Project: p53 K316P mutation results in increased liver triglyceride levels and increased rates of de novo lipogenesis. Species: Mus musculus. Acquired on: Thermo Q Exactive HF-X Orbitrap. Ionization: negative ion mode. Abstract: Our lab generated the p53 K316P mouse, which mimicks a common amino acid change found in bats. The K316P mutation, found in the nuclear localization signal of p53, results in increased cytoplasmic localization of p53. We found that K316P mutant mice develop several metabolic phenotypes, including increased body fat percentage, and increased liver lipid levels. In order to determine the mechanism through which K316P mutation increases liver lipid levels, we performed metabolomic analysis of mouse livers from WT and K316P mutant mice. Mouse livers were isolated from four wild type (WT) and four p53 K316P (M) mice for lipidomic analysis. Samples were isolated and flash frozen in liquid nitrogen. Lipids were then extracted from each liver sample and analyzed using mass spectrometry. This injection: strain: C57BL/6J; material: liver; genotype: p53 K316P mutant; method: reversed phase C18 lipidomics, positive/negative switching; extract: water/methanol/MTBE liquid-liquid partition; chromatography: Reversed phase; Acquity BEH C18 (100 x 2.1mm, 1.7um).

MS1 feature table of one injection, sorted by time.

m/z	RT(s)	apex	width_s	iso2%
268.985	442	9.5e4	8	-
767.488	443	8.5e5	10	13
564.404	443	2.4e5	9	-
624.425	443	2.4e5	9	-
793.645	443	1.9e5	8	-
525.018	443	1.7e5	14	-
845.073	443	1.3e5	16	-
396.991	444	9.2e4	31	-
791.488	446	9.2e5	21	13
1198.820	446	1.6e5	31	-
498.043	446	1.6e5	92	-
459.027	446	1.4e5	8	-
300.991	446	1.3e5	60	-
380.998	446	1.1e5	18	-
395.013	446	1.1e5	10	-
862.610	447	2.8e5	14	-
435.008	447	1.2e5	12	-
421.011	447	7.8e4	11	-
909.491	448	4.1e5	10	-
1202.841	450	1.7e5	50	-
267.144	450	1.4e5	8	-
416.998	450	1.1e5	23	-
353.004	451	9.4e4	12	-
866.557	452	3.0e5	7	-
862.593	452	2.5e5	27	-
258.020	452	1.7e5	60	-
454.037	452	1.6e5	58	-
382.994	452	1.3e5	11	-
372.991	452	9.5e4	8	-
242.986	454	1.6e5	165	-
985.414	454	1.6e5	10	-
360.991	454	1.5e5	19	-
340.204	454	1.5e5	22	-
411.007	454	1.4e5	11	-
286.993	454	1.2e5	11	-
218.741	454	1.1e5	15	-
250.995	454	9.5e4	14	-
790.568	455	5.5e5	10	-
218.733	455	2.1e5	30	-
1265.983	455	2.1e5	58	-
590.447	455	1.9e5	23	-
305.023	455	1.8e5	55	-
832.539	455	1.6e5	8	-
408.992	455	1.4e5	35	-
257.004	455	1.4e5	15	-
431.014	455	7.3e4	18	-
331.022	457	1.7e5	50	-
413.004	457	1.4e5	16	-
487.020	457	1.2e5	15	-
551.033	457	1.1e5	15	-
710.427	457	1.1e5	27	-
875.462	458	4.8e5	10	42
953.478	458	4.6e5	8	-
917.427	458	4.0e5	10	-
902.480	458	3.3e5	8	-
809.638	458	1.9e5	15	-
536.389	458	1.8e5	10	-
865.027	458	1.6e5	36	-
401.004	458	1.4e5	47	-
469.029	458	1.2e5	37	-
770.079	458	1.2e5	12	-
324.991	458	1.1e5	23	-
355.000	458	9.2e4	19	-
916.422	459	3.3e5	11	-
1021.464	459	2.2e5	10	-
907.398	459	1.9e5	8	-
782.618	459	1.6e5	21	-
373.010	459	1.3e5	22	-
204.989	459	1.3e5	25	-
235.926	459	1.2e5	29	-
322.994	459	9.9e4	42	-
793.646	461	2.4e5	20	-
368.997	461	1.3e5	38	-
370.995	461	1.1e5	24	-
278.987	461	8.0e4	18	-
879.505	462	2.2e5	7	-
766.624	462	2.0e5	14	-
409.311	462	1.5e5	14	-
405.017	462	1.2e5	34	-
343.000	462	1.1e5	8	-
218.739	463	1.9e5	14	-
1198.819	463	1.5e5	14	-
493.011	463	8.0e4	13	-
866.557	464	2.5e5	13	-
776.653	464	1.5e5	8	-
356.998	464	9.6e4	10	-
459.027	464	8.8e4	10	-
542.292	466	5.6e5	8	-
778.505	467	4.5e5	10	-
602.447	469	9.4e5	11	-
782.478	469	3.6e5	7	-
842.557	469	2.4e5	7	-
523.001	469	1.2e5	36	-
268.985	469	7.1e4	14	-
743.489	470	5.0e5	10	-
560.436	470	4.7e5	10	-
786.509	470	1.5e5	17	-
286.993	470	1.2e5	7	-
851.464	470	1.1e5	5	-
471.007	470	9.0e4	16	-
861.492	472	3.8e5	10	-
935.508	472	2.6e5	10	-
505.011	472	1.0e5	14	-
519.027	472	9.6e4	14	-
1799.114	473	2.5e5	35	-
439.002	473	1.2e5	11	-
463.001	473	9.8e4	11	-
896.547	474	4.0e5	10	-
437.023	474	1.3e5	28	-
398.988	474	8.6e4	18	-
430.995	476	1.0e5	20	-
247.000	476	9.4e4	11	-
216.989	477	1.4e5	33	-
304.984	477	1.4e5	52	-
380.997	477	1.0e5	9	-
262.994	477	8.3e4	12	-
645.511	479	4.5e5	8	-
445.011	479	1.2e5	11	-
399.008	480	9.2e4	11	-
837.491	482	5.8e5	8	-
804.521	482	1.9e5	8	-
391.001	482	1.6e5	80	-
454.036	482	1.5e5	20	-
437.004	482	1.3e5	8	-
490.995	482	1.1e5	10	-
762.510	483	6.2e5	8	-
827.464	483	2.1e5	6	-
944.468	483	1.7e5	13	-
373.011	483	1.4e5	16	-
455.014	483	1.3e5	35	-
356.998	483	1.2e5	16	-
479.014	483	1.1e5	8	-
415.020	483	1.1e5	15	-
245.004	483	9.8e4	10	-
412.987	483	7.8e4	10	-
767.468	484	2.3e5	10	-
776.501	484	2.0e5	5	-
348.991	484	1.6e5	21	-
433.011	484	1.3e5	13	-
461.005	484	1.1e5	17	-
876.481	486	4.4e5	11	-
901.547	486	2.2e5	9	-
940.534	486	2.1e5	11	-
1216.830	486	1.8e5	67	-
862.628	486	1.6e5	13	-
281.003	486	1.1e5	18	-
452.998	486	1.1e5	9	-
336.991	486	9.9e4	14	-
292.984	486	8.6e4	7	-
424.986	486	7.6e4	10	-
812.526	487	9.3e5	13	13
1198.820	487	1.4e5	10	-
374.988	487	1.2e5	21	-
459.027	487	9.3e4	9	-
446.377	489	4.7e5	9	-
616.463	489	4.6e5	10	-
808.493	489	3.9e5	9	-
423.007	489	1.5e5	29	-
302.988	489	1.4e5	20	-
376.986	489	1.3e5	31	-
429.016	489	1.1e5	10	-
469.029	489	9.8e4	6	-
387.026	489	7.5e4	6	-
905.521	490	3.2e5	10	-
759.481	490	1.7e5	23	-
341.004	490	1.5e5	50	-
857.511	490	1.4e5	11	-
498.043	490	1.1e5	38	-
425.004	490	8.9e4	11	-
415.002	492	1.2e5	16	-
268.986	492	1.2e5	13	-
762.508	493	5.8e5	9	-
1091.755	493	2.3e5	76	-
302.224	493	1.4e5	6	-
320.998	493	9.9e4	23	-
758.477	494	4.1e5	23	-
794.506	494	2.2e5	6	-
451.001	494	1.2e5	27	-
267.144	494	1.2e5	9	-
922.562	496	7.6e5	7	-
235.926	496	4.5e5	4	-
401.003	496	1.3e5	7	-
332.998	496	1.2e5	14	-
842.556	497	2.5e5	11	-
413.004	497	1.4e5	38	-
360.991	497	1.3e5	10	-
331.001	497	1.1e5	24	-
904.497	499	2.3e5	7	-
318.982	499	1.2e5	30	-
887.507	500	9.2e5	9	-
955.493	500	3.3e5	7	-
920.468	500	3.3e5	10	-
877.479	500	3.1e5	9	-
930.424	500	2.9e5	9	-
919.443	500	2.7e5	10	-
918.437	500	2.5e5	10	-
441.253	500	2.1e5	33	-
312.173	500	1.6e5	30	-
842.453	500	1.6e5	9	-
379.001	500	1.3e5	47	-
280.985	500	1.3e5	9	-
392.998	500	1.2e5	20	-
743.467	502	4.0e5	7	-
1135.756	502	2.3e5	51	-
381.232	502	2.0e5	32	-
840.517	502	1.7e5	6	-
254.987	502	1.6e5	26	-
358.994	502	1.6e5	30	-
425.259	502	1.3e5	13	-
236.996	502	1.3e5	25	-
351.007	502	1.2e5	13	-
343.000	502	1.2e5	13	-
916.534	503	9.7e5	7	-
838.519	503	3.6e5	6	-
679.983	503	2.3e5	20	-
782.536	503	1.9e5	13	-
856.511	504	6.0e5	13	-
984.522	504	2.6e5	6	-
903.562	504	1.7e5	7	-
298.993	504	1.5e5	12	-
278.987	504	1.3e5	9	-
1799.116	506	2.8e5	7	-
869.535	506	2.3e5	6	-
787.503	506	1.9e5	12	-
772.515	507	5.0e5	7	-
592.436	509	3.2e5	6	-
834.509	510	9.9e5	7	-
792.583	510	6.8e5	8	-
652.457	510	4.6e5	7	-
743.489	510	2.9e5	11	-
350.989	510	1.5e5	57	-
816.546	511	7.0e5	6	-
966.550	511	5.6e5	8	-
1603.079	511	3.8e5	6	-
862.614	511	3.1e5	14	-
204.989	511	2.3e5	20	-
216.989	511	2.2e5	14	-
441.000	511	2.1e5	59	-
454.037	511	1.6e5	20	-
264.991	511	1.5e5	20	-
806.500	513	1.0e6	13	-
814.517	513	7.9e5	8	-
960.522	513	6.6e5	7	-
1678.108	513	6.0e5	8	-
218.731	513	4.7e5	13	-
745.504	513	4.6e5	13	-
841.537	513	4.5e5	8	-
1673.086	513	2.9e5	6	-
557.458	513	2.7e5	23	-
1202.841	513	2.3e5	20	-
452.037	513	2.1e5	44	-
487.021	513	1.4e5	10	-
376.985	513	1.3e5	14	-
368.997	513	1.3e5	28	-
1696.083	514	6.1e5	7	-
499.039	514	5.1e5	51	-
970.478	514	3.3e5	6	-
242.176	514	1.9e5	13	-
844.067	514	1.8e5	11	-
505.011	514	1.8e5	13	-
308.998	514	1.6e5	21	-
451.001	514	1.5e5	10	-
1652.093	516	8.8e5	7	67
1564.039	516	3.4e5	10	-
994.477	516	2.9e5	7	-
813.518	516	2.8e5	15	-
782.536	516	1.9e5	7	-
780.520	516	1.3e5	11	-
984.521	517	3.9e5	7	-
836.547	517	3.2e5	6	-
1265.980	517	2.1e5	7	-
780.483	519	2.9e5	13	-
869.521	519	2.3e5	6	-
839.506	521	5.5e5	7	-
769.504	521	5.1e5	7	-
871.551	523	4.9e5	8	-
1370.779	524	5.8e5	7	-
1679.108	524	3.6e5	6	-
847.551	524	3.5e5	8	-
1020.493	524	3.0e5	10	-
677.981	524	2.8e5	8	-
624.522	524	2.6e5	8	-
891.552	525	8.2e5	7	-
1010.537	525	6.7e5	8	-
1602.081	525	5.2e5	7	-
878.496	525	4.9e5	8	-
1465.969	525	3.5e5	62	-
932.518	525	3.0e5	8	-
958.520	525	2.7e5	7	-
679.982	525	2.4e5	10	-
1216.831	525	1.8e5	31	-
1772.107	527	7.7e5	6	-
812.548	527	7.0e5	7	-
804.481	527	6.4e5	8	-
218.734	527	6.3e5	11	-
901.545	527	5.6e5	7	-
719.535	527	5.2e5	6	-
1712.078	527	3.5e5	7	-
896.469	528	5.4e5	12	-
1659.044	528	4.4e5	5	-
748.516	528	3.7e5	7	-
752.524	528	3.6e5	7	-
540.090	528	3.4e5	26	-
863.523	528	3.1e5	11	-
907.428	528	2.7e5	7	-
1723.095	528	2.6e5	12	-
498.043	528	1.5e5	19	-
1521.992	530	1.0e6	5	-
1654.107	530	8.1e5	14	-
1167.700	530	4.8e5	4	-
905.418	530	4.8e5	7	-
845.471	530	4.0e5	9	-
862.606	530	3.7e5	8	-
1799.112	530	2.8e5	9	-
266.987	530	2.6e5	39	-
304.984	530	2.1e5	14	-
818.452	531	4.9e5	7	-
1151.707	531	4.9e5	7	-
1608.023	531	4.1e5	5	67
327.233	531	3.0e5	8	-
1677.020	531	2.9e5	5	-
580.049	531	2.4e5	36	-
473.283	531	2.3e5	21	-
298.994	531	1.3e5	8	-
1629.095	532	6.0e5	11	-
1564.039	532	5.3e5	10	-
758.536	532	3.7e5	5	-
818.557	534	8.7e5	7	-
632.494	534	6.5e5	7	-
1458.065	534	3.3e5	7	-
391.001	534	1.8e5	42	-
793.505	535	5.6e5	6	-
1433.059	535	3.8e5	7	-
862.628	535	2.2e5	18	-
840.558	536	5.2e5	7	-
1176.781	536	5.1e5	6	-
809.510	538	6.8e5	8	-
624.522	538	6.8e5	13	-
873.567	538	5.9e5	5	-
1634.041	538	4.7e5	4	-
285.017	539	7.4e5	30	-
867.552	539	7.1e5	9	-
866.078	539	6.4e5	9	-
1200.834	540	6.4e5	24	-
1562.042	540	5.5e5	11	-
710.478	542	7.0e5	11	-
840.532	542	6.8e5	9	-
841.536	542	6.8e5	19	-
1643.097	542	5.8e5	9	-
1743.063	543	9.4e5	5	-
1674.095	543	9.0e5	8	-
741.472	543	7.7e5	9	-
1365.974	543	5.0e5	8	-
1638.065	544	7.4e5	9	-
303.233	544	4.1e5	8	-
309.174	546	6.9e5	25	-
1201.838	547	3.7e5	15	-
1590.068	548	7.9e5	12	-
901.507	550	1.0e6	8	-
353.200	550	5.2e5	15	-
843.551	551	8.9e5	8	-
686.478	551	6.2e5	11	-
279.233	553	8.2e5	15	-
1531.058	553	7.7e5	7	-
1659.146	553	7.3e5	5	-
795.520	553	6.3e5	9	-
540.089	554	4.8e5	13	-
721.482	555	7.8e5	11	-
499.039	555	5.2e5	19	-
1612.052	555	4.9e5	7	-
682.043	555	2.7e5	7	-
780.481	556	9.4e5	7	-
1476.006	556	7.2e5	5	-
908.438	556	4.1e5	5	-
397.227	558	2.7e5	7	-
256.025	560	4.4e5	7	-
542.090	560	2.9e5	7	-
820.514	571	7.9e5	5	-
784.510	572	9.6e5	5	-
321.210	572	8.7e5	5	-
230.012	600	6.5e5	26	-
1556.095	602	1.0e6	11	-
309.174	602	9.0e5	13	-
283.264	602	8.9e5	19	-
726.507	602	6.3e5	6	-
419.256	603	6.8e5	9	-
339.200	603	5.8e5	9	-
452.278	604	9.6e5	6	-
311.169	608	9.9e5	11	-
1630.100	608	9.7e5	5	-
701.561	608	9.6e5	5	-
325.184	608	8.2e5	27	-
453.033	609	8.4e5	17	-
1090.752	609	8.2e5	18	-
864.613	609	6.8e5	8	-
848.545	612	8.5e5	18	-
1572.101	612	7.2e5	8	-
1670.133	612	7.2e5	8	-
291.988	612	6.1e5	17	-
862.602	612	4.8e5	14	-
